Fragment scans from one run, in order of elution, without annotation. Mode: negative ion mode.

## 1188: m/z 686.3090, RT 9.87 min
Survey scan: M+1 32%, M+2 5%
Mass	Abundance
312.2913	100
641.5727	72
126.9054	46
313.2958	23
476.2767	21
496.2822	20
476.2612	19
642.5776	18
541.2580	16
560.2759	16
517.2935	15
540.2699	14
426.2775	13
518.2921	13

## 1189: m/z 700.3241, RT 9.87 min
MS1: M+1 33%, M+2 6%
Mass	Abundance
312.2913	100
313.2949	19
496.2801	13
476.2780	13
641.5735	12
516.2891	11
477.2732	10
642.5748	8
304.9999	4
456.2721	4
126.9051	3
216.9886	3
540.2755	3
541.2736	3

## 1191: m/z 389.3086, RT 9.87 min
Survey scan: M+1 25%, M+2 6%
Mass	Abundance
329.2886	100
330.2928	31

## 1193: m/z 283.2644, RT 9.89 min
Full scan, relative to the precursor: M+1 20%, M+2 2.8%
Mass	Abundance
283.2640	100
221.0653	3

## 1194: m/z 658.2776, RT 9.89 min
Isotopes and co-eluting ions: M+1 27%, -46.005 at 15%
Mass	Abundance
126.9056	100
611.3263	45
256.2321	36

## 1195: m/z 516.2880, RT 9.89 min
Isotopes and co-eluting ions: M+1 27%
Mass	Abundance
126.9046	100
112.0141	11

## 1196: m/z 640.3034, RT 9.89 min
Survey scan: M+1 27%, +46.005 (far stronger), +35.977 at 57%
Mass	Abundance
316.1343	100
126.9055	85
312.2922	62
312.2777	32
283.2625	28
343.0211	23

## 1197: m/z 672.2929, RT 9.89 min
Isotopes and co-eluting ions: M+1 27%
Mass	Abundance
284.2613	100
448.2518	33
611.3281	25
282.2784	22
428.2378	22
488.2488	20
409.2299	20
429.2374	19
283.2899	17

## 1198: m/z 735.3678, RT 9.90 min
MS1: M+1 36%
Mass	Abundance
735.3722	100
126.9026	97
733.3726	82
282.2820	48
380.0512	42
182.0261	39

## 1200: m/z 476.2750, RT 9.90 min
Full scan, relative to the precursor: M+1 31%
Mass	Abundance
474.3852	100

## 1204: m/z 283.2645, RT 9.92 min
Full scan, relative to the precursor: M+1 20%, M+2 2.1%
Mass	Abundance
283.2645	100
265.2547	1

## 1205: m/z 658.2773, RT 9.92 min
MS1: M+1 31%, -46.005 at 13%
Mass	Abundance
126.9052	100
284.2590	92
611.3408	79
285.0013	66

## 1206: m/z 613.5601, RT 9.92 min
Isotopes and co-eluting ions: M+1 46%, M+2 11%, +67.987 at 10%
Mass	Abundance
283.2647	100
284.2676	16
533.3543	2
535.3532	1
126.9047	1
534.3514	1
285.2698	1

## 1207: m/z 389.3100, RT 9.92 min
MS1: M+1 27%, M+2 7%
Mass	Abundance
329.2874	100

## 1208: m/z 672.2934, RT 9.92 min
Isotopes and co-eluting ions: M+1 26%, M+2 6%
Mass	Abundance
284.2590	100
126.9037	59
468.2568	37
283.2684	31
429.2457	30
285.2660	30
218.8252	29
374.2941	28

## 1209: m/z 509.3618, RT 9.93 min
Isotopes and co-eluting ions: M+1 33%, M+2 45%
Mass	Abundance
435.4544	100
126.9048	49
329.2845	44
438.4755	43

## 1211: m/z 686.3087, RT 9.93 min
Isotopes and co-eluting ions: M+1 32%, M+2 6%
Mass	Abundance
312.2902	100
641.5723	34
496.2830	20
642.5679	15
476.2784	14
391.0251	11
456.2768	11
313.2967	9
416.2619	9
126.9042	8

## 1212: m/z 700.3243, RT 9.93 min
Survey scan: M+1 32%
Mass	Abundance
312.2914	100
496.2815	24
641.5708	21
516.2906	16
476.2770	15
313.2939	15
456.2709	14
477.2767	8
305.0051	7
642.5725	6
126.9041	6
497.2834	5
457.2688	5
284.9984	4

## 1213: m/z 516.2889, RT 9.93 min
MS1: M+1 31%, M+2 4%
Mass	Abundance
126.9055	100

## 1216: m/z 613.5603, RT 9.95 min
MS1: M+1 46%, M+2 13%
Mass	Abundance
283.2647	100
284.2680	17
533.3456	2
126.9045	2
534.3546	1

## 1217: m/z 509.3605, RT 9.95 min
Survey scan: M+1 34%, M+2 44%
Mass	Abundance
435.4564	100

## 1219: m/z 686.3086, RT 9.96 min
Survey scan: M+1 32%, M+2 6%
Mass	Abundance
312.2908	100
641.5727	33
313.2924	18
283.2629	16
456.2714	16
264.9897	15
476.2756	15
126.9043	11
496.2828	9
534.3625	9
516.3108	7
305.0002	7

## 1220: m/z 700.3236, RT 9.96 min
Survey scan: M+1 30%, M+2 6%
Mass	Abundance
312.2908	100
641.5725	26
313.2959	25
476.2765	18
496.2817	14
516.2885	12
642.5798	11
456.2688	10
477.2772	7
497.2851	7
540.2719	6
305.0037	6
126.9065	6
517.2967	5

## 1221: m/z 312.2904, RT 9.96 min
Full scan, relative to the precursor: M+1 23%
Mass	Abundance
126.9045	100

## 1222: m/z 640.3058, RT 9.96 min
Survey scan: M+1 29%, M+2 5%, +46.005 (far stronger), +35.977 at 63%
Mass	Abundance
283.2629	100
161.1006	30
126.9041	27

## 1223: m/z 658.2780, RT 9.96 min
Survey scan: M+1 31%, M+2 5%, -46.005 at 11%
Mass	Abundance
312.2917	100
284.2620	56
126.9042	53

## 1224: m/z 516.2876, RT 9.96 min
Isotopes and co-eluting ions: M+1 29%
Mass	Abundance
126.9048	100

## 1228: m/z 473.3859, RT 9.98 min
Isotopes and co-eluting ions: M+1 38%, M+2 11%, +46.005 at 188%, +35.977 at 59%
Mass	Abundance
473.3855	100
457.3523	15

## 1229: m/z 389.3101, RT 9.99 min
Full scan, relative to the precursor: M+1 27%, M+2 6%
Mass	Abundance
329.2884	100
135.0194	30

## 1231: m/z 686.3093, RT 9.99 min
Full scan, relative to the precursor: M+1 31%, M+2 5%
Mass	Abundance
312.2915	100
641.5720	29
313.2948	27
456.2689	14
126.9072	12
476.2731	10
436.2579	10
305.0058	10
642.5770	10
516.2904	9
540.2709	8

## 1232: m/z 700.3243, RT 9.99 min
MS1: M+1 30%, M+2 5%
Mass	Abundance
312.2919	100
641.5754	38
476.2777	17
313.2971	17
496.2808	14
516.2880	13
456.2713	9
642.5759	8
497.2832	7
305.0047	6
517.2959	5
126.9052	4
541.2732	4
216.9914	4

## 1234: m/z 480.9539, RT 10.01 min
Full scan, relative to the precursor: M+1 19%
Mass	Abundance
480.9536	100
126.9049	26
421.2797	7

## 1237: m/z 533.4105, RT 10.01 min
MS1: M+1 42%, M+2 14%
Mass	Abundance
473.3849	100
474.3861	28
126.9052	17
475.3847	12
473.2973	5
387.2789	3
329.2872	3
515.8678	3

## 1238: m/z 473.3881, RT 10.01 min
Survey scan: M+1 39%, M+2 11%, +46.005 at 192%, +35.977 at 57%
Mass	Abundance
473.3898	100
387.2749	39
457.3550	25

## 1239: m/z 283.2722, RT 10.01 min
Mass	Abundance
132.3828	100
221.0645	74

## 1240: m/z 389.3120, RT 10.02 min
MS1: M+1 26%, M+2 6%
Mass	Abundance
329.2893	100

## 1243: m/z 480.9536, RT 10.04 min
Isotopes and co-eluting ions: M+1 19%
Mass	Abundance
480.9495	100
126.9048	94
421.2740	20
435.2939	15
150.0663	13

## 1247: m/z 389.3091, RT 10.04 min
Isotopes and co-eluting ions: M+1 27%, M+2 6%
Mass	Abundance
329.2882	100

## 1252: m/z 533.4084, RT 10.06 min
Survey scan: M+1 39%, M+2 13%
Mass	Abundance
473.3873	100
474.3894	43
126.9054	21
475.3854	16

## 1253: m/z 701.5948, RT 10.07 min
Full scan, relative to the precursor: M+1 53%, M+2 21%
Mass	Abundance
641.5753	100
312.2909	88
642.5775	71
313.2965	25
516.2853	22
476.2784	13
643.5778	10
426.2820	10
456.2742	10
477.2771	9
643.5677	8
216.9907	8
264.9934	7
496.2838	7

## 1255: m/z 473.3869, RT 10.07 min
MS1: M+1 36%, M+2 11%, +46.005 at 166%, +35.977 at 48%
Mass	Abundance
473.3868	100
219.0900	20

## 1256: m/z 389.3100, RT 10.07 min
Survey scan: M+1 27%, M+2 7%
Mass	Abundance
329.2898	100
353.2135	30

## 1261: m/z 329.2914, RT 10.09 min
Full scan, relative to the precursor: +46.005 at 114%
Mass	Abundance
329.2882	100
313.2584	11
283.2656	11
311.2771	7
312.2790	6
269.2522	3
284.2715	2
296.2519	2

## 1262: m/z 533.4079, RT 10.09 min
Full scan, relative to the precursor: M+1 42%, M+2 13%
Mass	Abundance
473.3854	100
474.3868	45
126.9050	13
475.3887	12
219.0901	5

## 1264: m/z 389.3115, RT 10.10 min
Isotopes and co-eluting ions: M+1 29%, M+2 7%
Mass	Abundance
329.2857	100

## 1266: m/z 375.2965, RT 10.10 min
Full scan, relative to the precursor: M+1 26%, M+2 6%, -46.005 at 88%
Mass	Abundance
329.2892	100

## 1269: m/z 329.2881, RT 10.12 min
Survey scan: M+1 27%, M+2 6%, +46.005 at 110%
Mass	Abundance
329.2893	100
283.2647	14
311.2797	11
313.2575	10
295.2489	5
312.2823	3

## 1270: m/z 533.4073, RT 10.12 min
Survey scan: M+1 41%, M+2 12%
Mass	Abundance
473.3861	100
474.3872	44
126.9047	16
475.3856	11
219.0878	5

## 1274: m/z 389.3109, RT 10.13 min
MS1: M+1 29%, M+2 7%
Mass	Abundance
329.2889	100

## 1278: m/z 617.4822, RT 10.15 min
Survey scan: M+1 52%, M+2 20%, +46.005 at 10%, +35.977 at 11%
Mass	Abundance
363.1880	100
601.4517	87
531.3729	61
603.4456	47
126.9052	33
532.3732	33
617.4788	32
283.2656	28
602.4571	25
219.0879	20

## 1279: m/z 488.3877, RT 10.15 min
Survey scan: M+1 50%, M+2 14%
Mass	Abundance
488.3867	100
177.0931	32
126.9021	14

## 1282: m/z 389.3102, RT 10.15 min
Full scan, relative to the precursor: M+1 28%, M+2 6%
Mass	Abundance
329.2901	100

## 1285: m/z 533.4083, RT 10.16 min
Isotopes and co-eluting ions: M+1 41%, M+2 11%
Mass	Abundance
473.3860	100
474.3859	38
475.3897	7
126.9049	7
219.0861	3
457.3548	3
387.2794	2
127.0038	2

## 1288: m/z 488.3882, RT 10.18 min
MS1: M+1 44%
Mass	Abundance
488.3864	100
177.0921	23
291.1502	19
191.1113	15

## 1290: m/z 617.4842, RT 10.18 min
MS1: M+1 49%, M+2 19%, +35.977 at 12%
Mass	Abundance
363.1830	100
531.3759	97
601.4512	95
532.3729	75
617.4886	54
602.4582	53
126.9057	38
364.1800	27
364.1883	27
603.4499	21
283.2662	16

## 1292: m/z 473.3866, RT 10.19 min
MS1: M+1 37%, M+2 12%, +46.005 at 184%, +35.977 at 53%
Mass	Abundance
473.3859	100
457.3547	16

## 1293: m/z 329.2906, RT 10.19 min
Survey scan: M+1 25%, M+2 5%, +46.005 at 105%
Mass	Abundance
329.2877	100
311.2782	7
283.2685	7
313.2565	6
312.2986	3
312.2858	3
259.9810	2

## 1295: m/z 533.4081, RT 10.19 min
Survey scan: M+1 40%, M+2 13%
Mass	Abundance
473.3854	100
474.3884	39
126.9053	15
475.3871	8
388.2802	3
196.8363	3
457.3508	3

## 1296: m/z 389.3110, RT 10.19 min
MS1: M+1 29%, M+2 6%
Mass	Abundance
329.2906	100

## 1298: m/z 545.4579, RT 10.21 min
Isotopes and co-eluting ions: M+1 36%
Mass	Abundance
488.3895	100
221.1569	76
489.3910	45
545.4573	42
275.1657	39
222.1570	23
126.9040	22
233.1569	20

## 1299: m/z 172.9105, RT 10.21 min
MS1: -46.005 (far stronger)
Mass	Abundance
136.9362	100

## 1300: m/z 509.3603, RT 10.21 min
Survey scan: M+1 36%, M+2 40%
Mass	Abundance
126.9048	100
172.9102	7

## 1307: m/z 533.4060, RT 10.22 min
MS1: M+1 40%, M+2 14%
Mass	Abundance
473.3852	100
474.3884	40
126.9048	17
475.3881	13
205.1602	3
475.3487	2
387.2793	2

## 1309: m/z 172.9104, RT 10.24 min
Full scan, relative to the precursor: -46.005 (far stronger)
Mass	Abundance
136.9402	100

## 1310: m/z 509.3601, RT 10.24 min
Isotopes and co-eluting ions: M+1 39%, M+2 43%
Mass	Abundance
126.9047	100
172.9111	7
435.4615	5

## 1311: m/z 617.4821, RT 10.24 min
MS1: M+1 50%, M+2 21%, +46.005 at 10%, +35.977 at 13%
Mass	Abundance
531.3719	100
601.4494	97
363.1863	92
602.4565	92
532.3770	78
617.4836	53
364.1876	50
126.9058	36
365.1855	32
349.0215	23
284.2667	22

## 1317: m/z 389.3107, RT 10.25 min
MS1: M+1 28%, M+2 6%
Mass	Abundance
329.2896	100

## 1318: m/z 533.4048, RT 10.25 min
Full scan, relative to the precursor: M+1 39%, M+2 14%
Mass	Abundance
473.3856	100
474.3882	35
126.9053	14
475.3871	10
387.2755	3
219.0879	2
474.5019	2

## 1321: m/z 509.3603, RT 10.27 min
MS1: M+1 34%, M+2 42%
Mass	Abundance
126.9052	100
172.9118	6
144.0748	4
126.5690	3

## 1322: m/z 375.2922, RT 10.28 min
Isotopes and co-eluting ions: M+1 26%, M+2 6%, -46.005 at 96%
Mass	Abundance
299.0518	100

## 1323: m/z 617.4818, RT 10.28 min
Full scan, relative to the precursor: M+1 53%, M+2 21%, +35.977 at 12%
Mass	Abundance
531.3738	100
363.1869	57
601.4527	52
532.3749	38
602.4436	18
126.9047	16
364.1884	15
617.4749	15
602.4626	14
365.1928	13
617.4899	11
283.2609	10
601.4221	9

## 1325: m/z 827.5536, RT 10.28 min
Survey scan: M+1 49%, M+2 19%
Mass	Abundance
281.2494	100
255.2335	94
755.5645	45
491.3240	33
256.2335	26
126.9047	21
282.2536	21
517.3328	21
756.5778	15
235.0850	10
492.3309	9
283.2506	9

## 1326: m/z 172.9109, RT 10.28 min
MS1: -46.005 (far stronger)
Mass	Abundance
154.9465	100

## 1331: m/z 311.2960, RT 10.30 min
Mass	Abundance
311.2967	100
310.2769	9

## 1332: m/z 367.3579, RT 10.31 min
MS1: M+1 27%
Mass	Abundance
367.3585	100
126.9054	48

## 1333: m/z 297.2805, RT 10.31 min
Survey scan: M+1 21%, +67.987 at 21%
Mass	Abundance
297.2780	100
221.0681	59
126.9093	40

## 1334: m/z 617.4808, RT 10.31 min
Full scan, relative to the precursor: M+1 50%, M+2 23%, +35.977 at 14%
Mass	Abundance
531.3721	100
601.4510	88
363.1854	86
602.4526	28
532.3740	28
617.4849	25
284.2661	17
533.3695	16
311.0738	13
126.9050	12
364.1779	11

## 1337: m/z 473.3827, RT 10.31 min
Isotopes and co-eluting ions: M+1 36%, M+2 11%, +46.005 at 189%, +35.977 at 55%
Mass	Abundance
473.3862	100
219.0880	15
220.0957	7

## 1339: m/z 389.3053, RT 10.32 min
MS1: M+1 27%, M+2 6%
Mass	Abundance
329.2816	100

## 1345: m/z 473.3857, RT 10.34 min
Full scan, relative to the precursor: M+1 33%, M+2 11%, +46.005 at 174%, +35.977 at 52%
Mass	Abundance
473.3873	100
311.2953	8

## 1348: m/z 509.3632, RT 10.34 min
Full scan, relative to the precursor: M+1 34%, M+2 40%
Mass	Abundance
126.9051	100

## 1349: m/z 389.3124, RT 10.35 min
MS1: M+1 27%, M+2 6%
Mass	Abundance
330.2910	100
213.1843	82
329.2826	80
141.0898	59

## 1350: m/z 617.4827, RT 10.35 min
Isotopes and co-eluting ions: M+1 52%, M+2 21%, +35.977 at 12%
Mass	Abundance
363.1871	100
601.4519	87
531.3747	70
617.4875	46
602.4496	32
126.9049	18
284.2719	16
532.3759	15
364.1895	13
283.2668	12
602.4205	11
533.3799	11

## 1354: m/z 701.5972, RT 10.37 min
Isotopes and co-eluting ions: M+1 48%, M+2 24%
Mass	Abundance
641.5733	100
642.5762	39
312.2909	32
313.2967	15
476.2729	11
126.9072	10
456.2687	9
643.5742	8
496.2851	8
516.2900	7
644.5778	5

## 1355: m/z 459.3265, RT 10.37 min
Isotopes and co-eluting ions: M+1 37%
Mass	Abundance
459.3275	100
163.0141	23

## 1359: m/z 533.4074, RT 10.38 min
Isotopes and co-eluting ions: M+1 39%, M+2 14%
Mass	Abundance
473.3860	100
474.3871	32
475.3857	5
126.9058	5
473.3463	2
219.0830	2

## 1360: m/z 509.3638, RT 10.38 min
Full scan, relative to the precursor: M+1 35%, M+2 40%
Mass	Abundance
126.9042	100
363.1870	67

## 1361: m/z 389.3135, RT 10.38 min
Mass	Abundance
329.2896	100

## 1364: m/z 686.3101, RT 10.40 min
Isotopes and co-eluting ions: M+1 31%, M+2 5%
Mass	Abundance
641.5729	100
642.5763	28
312.2953	20
312.2870	17
126.9050	15
497.2871	12

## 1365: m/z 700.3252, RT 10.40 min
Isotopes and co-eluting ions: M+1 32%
Mass	Abundance
641.5756	100
312.2899	55
642.5781	24
313.2934	20
126.9058	16
476.2721	10
496.2802	8
516.2944	8
540.2603	7
305.0034	6
456.2661	4
642.4322	4

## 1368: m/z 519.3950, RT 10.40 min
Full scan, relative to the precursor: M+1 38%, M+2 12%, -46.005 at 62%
Mass	Abundance
473.3852	100
474.3891	50
459.3254	13
475.3789	9
329.2874	9

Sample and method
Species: Asparagopsis taxiformis
Acquired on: Bruker timsTOF
Time: Fall
Sampling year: 2022
Material: gametophyte thalli
This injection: site: Bat galim; chromatography: Reversed phase; Phenomenex Kinetex C18 (50 x 2.1mm,1.7um)
Dataset: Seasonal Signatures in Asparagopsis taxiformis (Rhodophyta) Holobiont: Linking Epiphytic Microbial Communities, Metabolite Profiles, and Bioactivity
